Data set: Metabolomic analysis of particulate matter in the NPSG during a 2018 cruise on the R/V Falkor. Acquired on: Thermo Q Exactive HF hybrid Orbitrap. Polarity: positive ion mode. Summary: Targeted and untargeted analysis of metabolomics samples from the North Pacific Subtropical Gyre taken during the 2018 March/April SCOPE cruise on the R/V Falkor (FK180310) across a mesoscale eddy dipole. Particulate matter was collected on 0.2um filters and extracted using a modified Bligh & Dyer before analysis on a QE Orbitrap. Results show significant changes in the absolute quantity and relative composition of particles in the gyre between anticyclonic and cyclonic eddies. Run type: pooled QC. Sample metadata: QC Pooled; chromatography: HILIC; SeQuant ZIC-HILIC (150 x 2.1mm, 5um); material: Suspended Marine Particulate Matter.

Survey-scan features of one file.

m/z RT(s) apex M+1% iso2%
142.048 1114 4.1e4 - -
154.948 1114 3.9e4 - -
222.058 1115 9.4e4 - -
142.002 1115 5.2e4 - -
149.060 1115 5.0e4 - -
414.981 1115 4.5e4 - -
111.067 1115 3.8e4 - -
199.181 1115 3.3e4 - -
269.011 1116 2.4e5 - -
152.039 1116 4.1e4 - -
119.069 1116 3.8e4 - -
165.128 1117 3.8e4 - -
325.202 1117 3.3e4 - -
228.160 1117 3.2e4 - -
60.058 1118 4.0e4 - -
261.134 1118 4.0e4 - -
225.149 1118 3.8e4 - -
332.171 1118 3.6e4 - -
279.160 1118 3.6e4 - -
251.164 1119 3.3e4 - -
144.052 1120 4.0e4 - -
292.139 1120 3.6e4 - -
127.112 1120 3.2e4 - -
125.987 1121 6.6e4 - -
140.015 1121 3.9e4 - -
316.176 1121 3.4e4 - -
240.998 1122 1.3e5 - -
143.055 1122 7.3e4 - -
140.067 1122 5.9e4 - -
397.972 1122 4.6e4 - -
296.259 1122 3.6e4 - -
406.244 1122 3.4e4 - -
239.164 1124 4.6e4 - -
229.107 1124 4.2e4 - -
101.028 1124 3.2e4 - -
142.055 1125 1.9e5 - -
152.036 1125 1.1e5 - -
165.114 1125 5.0e4 - -
115.557 1125 3.6e4 - -
241.155 1125 3.5e4 - -
